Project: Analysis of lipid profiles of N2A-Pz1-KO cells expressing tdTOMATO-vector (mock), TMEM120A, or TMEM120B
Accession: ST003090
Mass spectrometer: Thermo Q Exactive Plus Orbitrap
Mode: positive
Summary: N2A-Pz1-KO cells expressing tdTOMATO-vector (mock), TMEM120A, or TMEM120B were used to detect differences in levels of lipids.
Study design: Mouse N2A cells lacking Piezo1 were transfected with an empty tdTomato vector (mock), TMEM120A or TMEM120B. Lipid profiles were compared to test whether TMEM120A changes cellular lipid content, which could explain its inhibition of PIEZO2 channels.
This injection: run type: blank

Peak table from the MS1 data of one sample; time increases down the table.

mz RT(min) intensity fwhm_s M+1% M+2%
712.2332 14.03 3.1e4 11 67 61
531.4671 14.03 2.7e4 13 - -
508.5084 14.03 2.3e4 15 - -
615.4988 14.03 1.9e4 4 - -
436.2536 14.03 1.6e4 6 - -
400.3496 14.03 1.4e4 3 - -
531.4063 14.03 1.4e4 12 - -
314.2684 14.03 1.3e4 5 - -
996.3082 14.04 4.9e4 10 89 63
491.4813 14.04 3.2e4 19 - -
568.3475 14.04 2.2e4 63 - -
365.1049 14.04 1.7e4 7 - -
424.4224 14.04 1.5e4 3 - -
453.4296 14.04 1.4e4 5 - -
570.5086 14.05 2.4e4 13 - -
579.9265 14.05 1.9e4 18 - -
529.8880 14.05 1.9e4 3 - -
628.4984 14.05 1.5e4 15 - -
337.3289 14.05 1.5e4 7 - -
569.4532 14.06 5.3e4 11 - -
582.5087 14.06 2.1e4 10 - -
627.2330 14.06 2.1e4 7 - -
544.5294 14.06 2.1e4 16 - -
494.4109 14.06 1.6e4 10 - -
426.2631 14.06 1.6e4 18 - -
1160.3410 14.07 4.8e4 10 - -
322.2584 14.07 1.4e4 51 - -
482.4926 14.08 5.3e4 20 - -
570.4569 14.08 4.3e4 23 - -
500.5395 14.08 3.3e4 12 - -
737.5661 14.08 2.5e4 10 - -
333.1521 14.08 2.5e4 239 - -
392.3728 14.08 2.0e4 32 - -
754.5700 14.08 1.7e4 8 - -
308.8610 14.08 1.5e4 4 - -
721.5057 14.08 3.6e4 11 42 70
1164.3385 14.08 2.1e4 10 - -
415.3927 14.08 2.1e4 11 - -
519.4380 14.08 1.7e4 6 - -
565.5013 14.08 1.6e4 5 - -
600.4673 14.08 1.4e4 3 - -
505.4954 14.09 3.5e4 18 - -
567.9145 14.09 2.5e4 7 - -
315.2525 14.09 1.5e4 5 - -
756.2780 14.09 1.4e4 7 - -
731.2163 14.10 5.5e4 9 56 -
778.5884 14.10 4.2e4 11 - -
302.2684 14.10 2.3e4 4 - -
629.5147 14.10 2.0e4 4 - -
439.4140 14.10 1.9e4 26 - -
429.3721 14.10 1.7e4 8 - -
722.5260 14.11 4.6e4 11 67 -
690.6859 14.11 2.3e4 10 - -
373.3459 14.11 2.2e4 19 - -
529.5017 14.11 2.1e4 31 - -
687.5588 14.11 1.7e4 6 - -
305.2511 14.11 1.6e4 38 - -
521.1634 14.11 1.6e4 18 - -
490.2640 14.11 1.6e4 5 - -
614.4960 14.12 3.6e4 26 - -
695.4982 14.12 3.4e4 10 - -
634.5397 14.12 2.4e4 22 - -
487.4468 14.12 2.2e4 56 - -
430.3886 14.12 2.1e4 27 - -
705.5265 14.12 2.0e4 15 - -
374.3261 14.12 1.7e4 43 - -
440.4457 14.12 1.6e4 9 - -
445.4076 14.12 1.5e4 9 - -
731.7161 14.13 4.3e4 8 56 -
650.5710 14.13 2.9e4 14 - -
520.5144 14.13 2.7e4 16 - -
533.4902 14.13 2.7e4 18 - -
311.2939 14.13 2.4e4 4 - -
422.3836 14.13 2.1e4 33 - -
814.6388 14.13 2.1e4 11 - -
676.6703 14.13 2.0e4 10 - -
450.3571 14.13 2.0e4 12 - -
396.3315 14.13 1.9e4 21 - -
584.4725 14.13 1.9e4 9 - -
475.4134 14.13 1.8e4 17 - -
367.3565 14.13 1.7e4 7 - -
337.1977 14.13 1.6e4 4 - -
360.3618 14.13 1.4e4 6 - -
528.5346 14.14 5.7e4 15 44 -
730.2166 14.14 4.4e4 8 118 -
491.4072 14.14 3.7e4 18 - -
497.5116 14.14 3.6e4 14 - -
563.4643 14.14 3.5e4 13 - -
514.5189 14.14 3.4e4 18 - -
779.5916 14.14 2.6e4 10 - -
512.4668 14.14 1.8e4 11 - -
432.2799 14.14 1.8e4 35 - -
316.2841 14.14 1.6e4 4 - -
701.5747 14.15 3.4e4 27 - -
636.5556 14.15 3.3e4 15 - -
385.3458 14.15 2.1e4 68 - -
632.5607 14.15 2.0e4 8 - -
428.3809 14.15 1.9e4 6 - -
306.2633 14.15 1.9e4 9 - -
477.5026 14.15 1.6e4 11 - -
1132.2927 14.15 1.6e4 4 - -
566.4773 14.15 5.1e4 13 - -
595.9435 14.15 3.8e4 41 - -
462.3690 14.15 2.3e4 35 - -
768.5855 14.15 2.1e4 7 - -
527.3910 14.15 1.7e4 8 - -
435.4192 14.15 1.5e4 5 - -
523.4718 14.16 3.3e4 13 - -
554.5501 14.16 2.3e4 51 - -
452.4537 14.16 2.2e4 13 - -
346.3310 14.16 1.7e4 10 - -
423.3076 14.16 1.7e4 6 - -
517.4954 14.16 1.4e4 3 - -
519.4744 14.17 2.5e4 20 - -
512.5397 14.17 2.5e4 19 - -
567.9143 14.17 2.4e4 9 - -
483.4960 14.17 2.2e4 15 - -
515.4861 14.17 1.7e4 8 - -
1131.2941 14.17 1.6e4 6 - -
589.5659 14.18 4.4e4 11 43 -
598.5761 14.18 3.4e4 18 - -
572.4878 14.18 2.6e4 16 - -
453.4296 14.18 2.3e4 8 - -
533.4535 14.18 2.2e4 19 - -
567.4808 14.18 2.1e4 8 - -
358.3098 14.18 1.6e4 27 - -
366.1388 14.18 1.5e4 5 - -
544.4178 14.19 5.9e4 14 54 -
700.5713 14.19 5.0e4 32 - -
479.4817 14.19 4.8e4 22 - -
505.4585 14.19 3.3e4 10 - -
623.4986 14.19 2.2e4 15 - -
567.5897 14.19 1.3e4 4 - -
511.4716 14.20 3.5e4 21 - -
1073.3269 14.20 1.9e4 9 - -
570.5450 14.21 2.1e4 53 - -
581.6055 14.21 1.9e4 16 - -
463.4501 14.21 1.5e4 7 - -
510.5240 14.21 5.6e4 17 49 -
1070.3270 14.21 3.7e4 11 100 -
494.5008 14.21 2.5e4 7 - -
436.2395 14.21 1.7e4 3 - -
500.3212 14.21 1.5e4 4 - -
359.2058 14.21 1.4e4 4 - -
450.8725 14.21 1.3e4 5 - -
470.4562 14.22 2.9e4 20 - -
498.5240 14.22 2.2e4 16 - -
454.8666 14.22 1.9e4 22 - -
684.3955 14.22 1.8e4 78 - -
545.4573 14.22 1.6e4 2 - -
615.4989 14.22 1.5e4 5 - -
394.3003 14.22 1.5e4 6 - -
302.1957 14.22 1.3e4 4 - -
505.4221 14.23 4.2e4 16 - -
787.2524 14.23 3.1e4 11 - -
612.5918 14.23 2.9e4 23 - -
585.5274 14.23 2.1e4 13 - -
484.4436 14.23 1.8e4 11 - -
529.8879 14.23 1.7e4 6 - -
360.1495 14.23 1.7e4 6 - -
517.2114 14.23 1.6e4 8 - -
526.4825 14.23 1.5e4 15 - -
400.3496 14.23 1.5e4 7 - -
302.2685 14.24 2.1e4 5 - -
301.1768 14.24 1.8e4 24 - -
423.3075 14.24 1.7e4 4 - -
814.2832 14.24 1.3e4 5 - -
321.3147 14.25 2.3e4 18 - -
368.3881 14.25 1.6e4 9 - -
494.4108 14.25 1.6e4 3 - -
306.2634 14.25 1.4e4 9 - -
770.2242 14.26 2.9e4 6 - -
589.4798 14.26 2.0e4 8 - -
788.2498 14.26 1.7e4 8 - -
828.2990 14.27 5.8e4 8 74 55
421.4398 14.27 5.7e4 22 - -
584.5243 14.27 5.1e4 11 - -
786.2518 14.27 4.5e4 9 - -
733.5582 14.27 2.1e4 20 - -
318.1907 14.27 1.7e4 18 - -
494.5653 14.27 1.7e4 10 - -
526.5190 14.28 3.1e4 73 - -
394.2432 14.28 1.5e4 9 - -
594.6177 14.28 3.2e4 20 49 -
602.5167 14.28 2.0e4 8 - -
501.4705 14.28 1.9e4 11 - -
445.4080 14.28 1.5e4 6 - -
395.3878 14.28 1.4e4 8 - -
380.2543 14.28 1.4e4 4 - -
440.4820 14.29 2.4e4 10 - -
764.3479 14.29 1.8e4 9 - -
533.4424 14.29 1.8e4 7 - -
437.3448 14.29 1.6e4 10 - -
314.2684 14.29 1.5e4 7 - -
327.0776 14.29 1.4e4 8 - -
537.3945 14.29 1.3e4 4 - -
577.4798 14.30 3.3e4 10 - -
537.4873 14.30 3.0e4 16 - -
719.5421 14.30 2.2e4 12 - -
422.4431 14.30 1.8e4 12 - -
